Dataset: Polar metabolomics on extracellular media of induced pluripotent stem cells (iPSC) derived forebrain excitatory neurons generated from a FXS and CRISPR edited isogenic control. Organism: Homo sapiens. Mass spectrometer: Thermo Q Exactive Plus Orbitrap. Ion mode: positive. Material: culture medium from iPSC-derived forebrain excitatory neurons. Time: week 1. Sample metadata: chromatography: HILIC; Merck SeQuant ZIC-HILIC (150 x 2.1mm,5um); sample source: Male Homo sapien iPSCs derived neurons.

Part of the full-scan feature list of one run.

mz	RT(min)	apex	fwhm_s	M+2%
158.118	0.05	4.2e5	82	-
136.087	0.07	3.7e5	121	-
151.098	0.07	2.3e5	121	-
140.082	0.10	3.7e5	121	-
138.066	0.12	1.9e5	121	-
84.056	0.12	1.2e5	118	-
202.109	0.12	1.1e5	119	-
141.983	0.12	3.5e4	13	-
158.081	0.15	3.7e4	42	-
200.128	0.15	2.8e4	10	-
157.989	0.15	2.8e4	17	-
222.149	0.20	2.8e4	12	-
74.072	0.22	3.7e4	9	-
191.085	0.22	3.3e4	13	-
237.164	0.22	3.2e4	13	-
130.164	0.22	2.9e4	7	-
211.108	0.22	2.4e4	9	-
171.077	0.24	3.5e4	17	-
108.069	0.24	3.1e4	12	-
144.077	0.24	3.0e4	13	-
168.077	0.29	9.9e4	12	-
140.107	0.29	3.9e4	83	-
158.986	0.29	3.9e4	15	-
212.085	0.29	3.8e4	31	-
149.074	0.29	3.2e4	26	-
106.087	0.32	2.2e5	115	-
208.023	0.32	1.2e5	31	-
228.196	0.32	2.8e4	15	-
183.078	0.32	2.8e4	12	-
177.066	0.34	3.5e4	19	-
146.137	0.34	3.4e4	19	-
178.086	0.34	3.1e4	26	-
126.111	0.34	2.9e4	16	-
110.097	0.37	1.3e5	90	-
212.105	0.37	3.9e4	16	-
137.059	0.37	3.4e4	20	-
211.181	0.37	3.2e4	31	-
147.113	0.39	2.2e5	115	-
149.107	0.39	3.0e4	19	-
122.072	0.41	3.3e5	121	-
114.128	0.41	2.4e5	122	-
154.098	0.41	2.0e5	118	-
141.102	0.41	1.3e5	118	-
118.092	0.41	4.2e4	49	-
147.092	0.41	3.6e4	12	-
194.104	0.41	3.3e4	13	-
208.145	0.41	3.2e4	12	-
206.093	0.41	2.7e4	13	-
128.082	0.44	2.1e5	119	-
154.050	0.44	4.4e4	57	-
257.149	0.44	3.7e4	25	-
182.129	0.44	3.7e4	29	-
196.133	0.44	3.6e4	36	-
184.064	0.46	3.8e4	10	-
166.098	0.49	1.4e5	121	-
174.055	0.49	3.3e4	25	-
296.052	0.51	3.4e4	31	-
165.066	0.54	3.8e4	38	-
240.171	0.54	3.7e4	9	-
142.061	0.54	3.7e4	42	-
162.066	0.54	3.4e4	29	-
291.243	0.54	3.1e4	12	-
319.055	0.54	3.1e4	31	-
121.076	0.56	1.1e5	114	-
131.061	0.56	6.5e4	34	-
156.113	0.56	4.3e4	54	-
212.106	0.56	4.0e4	13	-
326.280	0.56	3.7e4	10	-
163.133	0.56	3.3e4	15	-
126.075	0.56	3.3e4	7	-
180.077	0.58	4.0e4	105	-
203.184	0.58	3.2e4	36	-
145.108	0.58	2.5e4	13	-
71.061	0.61	3.2e4	76	-
133.101	0.61	3.1e4	29	-
222.149	0.61	3.1e4	16	-
153.139	0.63	3.6e4	13	-
175.087	0.63	3.1e4	6	-
135.055	0.66	4.2e4	20	-
186.113	0.66	3.5e4	41	-
177.102	0.66	3.0e4	17	-
250.094	0.66	3.0e4	10	-
207.107	0.66	2.8e4	10	-
180.088	0.68	3.8e4	42	-
191.085	0.68	3.7e4	31	-
102.055	0.68	3.4e4	17	-
137.090	0.68	3.3e4	19	-
177.139	0.68	3.3e4	17	-
203.093	0.68	3.3e4	25	-
186.149	0.68	3.3e4	13	-
212.104	0.71	4.4e4	28	-
197.103	0.71	4.4e4	80	-
194.104	0.71	3.9e4	17	-
178.036	0.71	3.5e4	20	-
183.124	0.71	2.9e4	35	-
175.090	0.71	2.7e4	12	-
221.074	0.73	3.1e4	57	-
182.118	0.73	2.8e4	10	-
113.071	0.75	4.2e5	47	-
168.113	0.75	8.5e4	118	-
130.154	0.75	6.0e4	26	-
101.060	0.75	4.1e4	26	-
223.119	0.75	3.8e4	32	-
210.124	0.75	3.5e4	52	-
184.133	0.75	3.4e4	29	-
141.085	0.75	3.3e4	19	-
158.040	0.75	3.2e4	25	-
179.082	0.75	2.8e4	16	-
85.077	0.78	2.8e5	119	-
297.221	0.78	5.0e4	52	-
335.158	0.78	4.1e4	22	-
277.062	0.78	3.8e4	15	-
158.093	0.78	3.5e4	9	-
152.118	0.78	3.3e4	19	-
224.114	0.78	3.2e4	12	-
139.062	0.78	2.6e4	20	-
87.056	0.80	1.4e5	119	-
241.159	0.80	4.1e4	9	-
88.051	0.80	3.3e4	54	-
321.115	0.80	2.8e4	12	-
162.103	0.83	7.4e4	119	-
130.164	0.83	6.2e4	36	-
111.044	0.83	3.6e4	60	-
152.107	0.83	3.5e4	57	-
163.075	0.83	3.5e4	51	-
178.072	0.83	3.4e4	29	-
149.074	0.83	3.3e4	13	-
193.002	0.83	3.2e4	12	-
296.116	0.83	2.9e4	22	-
95.086	0.83	2.8e4	15	-
198.149	0.85	3.2e5	106	-
194.092	0.85	5.0e4	103	-
178.130	0.85	4.0e4	44	-
159.077	0.85	4.0e4	29	-
163.133	0.85	3.9e4	73	-
225.123	0.85	3.9e4	25	-
134.071	0.87	1.8e5	121	-
126.103	0.87	1.4e5	119	-
208.023	0.87	8.5e4	22	-
195.123	0.87	6.9e4	7	-
157.170	0.87	5.5e4	92	-
164.071	0.87	3.9e4	58	-
168.076	0.90	7.8e4	15	-
214.108	0.90	4.5e4	92	-
197.092	0.90	3.1e4	22	-
116.082	0.92	4.9e4	114	-
215.158	0.92	3.9e4	39	-
141.139	0.92	2.5e4	13	-
230.139	0.95	3.6e4	64	-
74.072	0.95	3.3e4	60	-
130.154	0.97	7.8e4	23	-
130.155	0.97	5.3e4	19	-
131.165	0.97	4.0e4	31	-
192.113	0.97	3.4e4	22	-
232.119	0.97	3.3e4	12	-
211.108	0.97	2.9e4	28	-
290.123	0.97	2.5e4	16	-
149.096	1.00	3.5e4	28	-
128.144	1.00	3.5e4	17	-
136.112	1.00	3.2e4	23	-
168.077	1.02	8.2e4	71	-
184.064	1.02	2.9e4	19	-
178.116	1.04	4.4e4	10	-
550.629	1.04	3.9e4	19	-
212.085	1.04	3.8e4	34	-
368.425	1.04	3.6e4	19	-
240.171	1.04	3.6e4	13	-
158.040	1.04	3.3e4	25	-
269.211	1.04	3.2e4	48	-
126.075	1.04	3.2e4	10	-
178.036	1.04	2.6e4	20	-
212.105	1.07	4.3e4	28	-
149.074	1.07	4.1e4	29	-
188.130	1.07	3.2e4	41	-
133.097	1.07	3.2e4	33	-
223.119	1.07	3.1e4	15	-
180.088	1.07	2.7e4	16	-
241.159	1.09	5.9e4	12	-
157.989	1.09	3.6e4	63	-
227.117	1.09	3.1e4	10	-
177.066	1.09	2.8e4	17	-
208.145	1.09	2.7e4	16	-
158.093	1.12	3.6e4	17	-
122.081	1.14	4.1e4	64	-
133.101	1.14	3.5e4	29	-
137.059	1.14	2.7e4	17	-
209.201	1.17	4.9e4	29	-
144.077	1.17	4.3e4	66	-
169.142	1.17	3.6e4	66	-
119.061	1.17	2.8e4	9	-
198.124	1.19	4.0e4	64	-
272.186	1.19	3.4e4	42	-
179.082	1.19	2.9e4	36	-
176.107	1.19	2.7e4	15	-
193.002	1.19	2.7e4	10	-
208.023	1.21	6.1e4	19	-
141.983	1.21	3.4e4	83	-
134.118	1.21	3.4e4	42	-
101.116	1.21	3.3e4	80	-
73.085	1.21	3.1e4	23	-
268.104	1.21	2.4e4	9	-
174.055	1.24	4.5e4	13	-
178.086	1.24	3.3e4	35	-
114.075	1.24	3.2e4	36	-
134.097	1.24	3.2e4	35	-
107.050	1.24	3.1e4	15	-
184.133	1.24	3.1e4	20	-
207.107	1.24	2.9e4	26	-
164.118	1.24	2.9e4	23	-
178.130	1.26	4.8e4	55	-
227.103	1.26	3.4e4	48	-
126.111	1.26	2.4e4	9	-
293.222	1.26	2.4e4	12	-
438.379	1.26	2.4e4	12	-
319.055	1.26	2.2e4	19	-
168.946	1.29	3.5e4	12	-
171.077	1.29	3.1e4	25	-
214.984	1.29	2.6e4	10	-
124.059	1.29	2.4e4	12	-
222.112	1.31	7.1e4	83	-
209.103	1.31	3.8e4	76	-
178.072	1.31	3.6e4	25	-
137.090	1.31	3.2e4	28	-
180.150	1.31	3.0e4	19	-
136.112	1.34	4.0e4	17	-
89.108	1.34	4.0e4	83	-
150.027	1.34	3.1e4	12	-
215.158	1.34	3.0e4	35	-
141.085	1.34	2.9e4	7	-
337.296	1.36	4.7e4	48	-
170.129	1.36	4.1e4	36	-
156.138	1.36	3.4e4	23	-
209.096	1.36	3.4e4	10	-
83.086	1.36	3.1e4	25	-
174.149	1.36	2.9e4	13	-
186.149	1.36	2.9e4	9	-
326.280	1.36	2.4e4	13	-
118.092	1.38	3.7e4	47	-
210.079	1.38	3.5e4	31	-
187.144	1.38	3.5e4	61	-
194.137	1.38	3.3e4	61	-
550.628	1.38	2.7e4	15	-
283.165	1.41	4.3e4	84	-
89.060	1.41	2.9e4	16	-
208.023	1.43	4.5e4	13	-
208.170	1.43	3.6e4	33	-
128.144	1.43	3.0e4	34	-
181.134	1.43	3.0e4	36	-
164.107	1.46	3.4e4	20	-
183.124	1.46	3.1e4	16	-
105.074	1.46	3.1e4	17	-
141.139	1.46	3.0e4	17	-
211.144	1.46	2.9e4	9	-
162.066	1.48	3.2e4	42	-
209.013	1.48	3.0e4	7	-
112.059	1.48	2.9e4	36	-
175.123	1.48	2.9e4	17	-
208.119	1.48	2.6e4	13	-
296.052	1.51	4.1e4	50	-
207.157	1.51	3.4e4	28	-
173.092	1.51	2.9e4	13	-
177.066	1.51	2.8e4	9	-
232.169	1.51	2.3e4	7	-
141.051	1.53	4.2e4	74	-
227.117	1.53	3.1e4	9	-
335.158	1.55	4.1e4	16	-
206.154	1.58	2.1e5	58	-
147.055	1.58	7.9e4	115	-
84.064	1.58	3.3e4	19	-
180.088	1.58	3.3e4	12	-
234.918	1.60	5.1e4	25	-
168.102	1.60	4.0e4	52	-
128.127	1.60	3.7e4	22	-
206.067	1.60	3.3e4	17	-
240.171	1.60	3.0e4	15	-
368.425	1.63	3.8e4	41	-
135.055	1.63	3.7e4	15	-
188.107	1.63	2.7e4	12	-
160.076	1.65	4.0e4	71	-
197.103	1.65	3.6e4	19	-
190.097	1.65	3.0e4	20	-
206.118	1.65	2.7e4	16	-
109.040	1.65	2.6e4	12	-
113.071	1.68	4.5e5	73	-
200.128	1.70	4.1e4	93	-
188.130	1.70	3.4e4	20	-
159.077	1.70	3.3e4	25	-
285.181	1.70	2.5e4	7	-
222.149	1.72	4.3e4	67	-
178.133	1.72	2.8e4	9	-
118.082	1.75	9.0e4	61	-
208.023	1.75	5.3e4	23	-
185.092	1.75	4.2e4	35	-
212.085	1.75	3.9e4	19	-
221.103	1.75	3.9e4	17	-
161.071	1.75	3.4e4	22	-
164.071	1.75	3.3e4	23	-
149.107	1.75	3.2e4	12	-
213.123	1.77	4.6e4	109	-
252.025	1.77	4.4e4	48	-
204.088	1.77	4.2e4	79	-
160.901	1.77	3.9e4	12	-
192.077	1.77	3.7e4	35	-
170.129	1.77	3.3e4	20	-
193.122	1.77	2.8e4	9	-
193.002	1.77	2.7e4	25	-
115.087	1.80	3.3e5	31	-
126.066	1.80	2.6e5	119	-
149.082	1.80	2.1e5	119	-
139.050	1.80	7.1e4	38	-
177.139	1.80	5.1e4	60	-
257.149	1.80	4.6e4	67	-
241.159	1.80	4.2e4	10	-
186.113	1.80	4.0e4	57	-
141.139	1.80	3.6e4	12	-
209.103	1.80	3.5e4	17	-
198.124	1.80	3.2e4	28	-
84.064	1.80	3.2e4	9	-
154.050	1.80	3.2e4	36	-
394.352	1.80	3.1e4	15	-
182.190	1.82	9.9e4	33	-
153.077	1.82	7.6e4	115	-
100.087	1.82	4.0e4	22	-
182.118	1.82	3.9e4	60	-
102.055	1.82	3.9e4	57	-
173.082	1.82	3.7e4	58	-
133.097	1.82	3.1e4	19	-
199.217	1.85	1.0e5	29	-
702.213	1.87	1.5e5	10	-
776.232	1.87	1.0e5	9	-
777.233	1.87	8.7e4	7	-
850.250	1.87	6.4e4	7	59
164.107	1.87	4.4e4	13	-
146.980	1.89	4.6e5	6	-
155.154	1.89	2.3e5	111	-
371.101	1.89	2.0e5	10	-
628.195	1.89	1.7e5	12	40
554.176	1.89	1.6e5	7	31
225.131	1.89	1.0e5	74	-
223.064	1.89	9.8e4	10	-
211.181	1.89	8.9e4	29	-
704.212	1.89	7.1e4	10	-
297.082	1.89	6.3e4	7	-
925.270	1.89	6.0e4	6	-
178.131	1.89	5.7e4	26	-
157.989	1.89	5.6e4	16	-
463.130	1.89	5.4e4	7	-
158.986	1.89	5.3e4	82	-
924.269	1.89	4.5e4	9	-
159.100	1.89	4.3e4	39	-
152.107	1.89	4.2e4	36	-
111.056	1.92	3.9e5	42	-
125.082	1.92	1.9e5	118	-
146.118	1.92	1.3e5	103	-
485.290	1.92	6.1e4	7	-
445.120	1.92	6.0e4	7	-
156.113	1.92	4.0e4	36	-
192.088	1.92	4.0e4	15	-
150.066	1.94	8.9e4	119	-
174.149	1.94	6.4e4	9	-
502.317	1.94	4.3e4	6	-
119.086	1.97	2.5e5	11	-
434.312	1.97	2.0e5	9	-
463.328	1.97	9.6e4	6	-
295.227	1.97	5.9e4	6	-
85.040	1.97	4.3e4	61	-
196.133	1.97	4.2e4	61	-
681.231	1.99	3.3e5	23	-
105.070	1.99	2.6e5	10	-
414.215	1.99	2.4e5	9	-
460.270	1.99	2.2e5	6	-
109.101	1.99	1.3e5	36	-
111.081	1.99	1.2e5	36	-
121.065	1.99	1.2e5	4	-
135.081	1.99	8.6e4	12	-
137.096	2.01	1.6e5	6	-
101.060	2.01	1.2e5	6	-
206.113	2.04	3.8e5	20	-
398.241	2.04	2.9e5	16	-
508.100	2.04	2.7e5	20	-
195.138	2.04	1.3e5	9	-
255.159	2.04	1.2e5	17	-
98.032	2.04	1.1e5	13	-
283.058	2.06	2.2e5	10	-
195.005	2.09	4.2e5	13	-
160.062	2.09	4.0e5	10	-
104.362	2.09	3.4e5	7	-
470.475	2.09	3.1e5	10	-
137.046	2.09	2.4e5	13	-
470.470	2.11	3.2e5	14	-
117.786	2.11	1.7e5	14	-
139.112	2.11	1.5e5	20	-
470.049	2.13	4.6e5	13	-
71.049	2.13	3.5e5	11	-
97.026	2.13	2.9e5	10	-
223.154	2.13	2.3e5	4	-
149.000	2.13	1.7e5	11	-
74.605	2.13	9.4e4	17	-
470.041	2.16	4.5e5	8	-
470.058	2.16	2.3e5	14	-
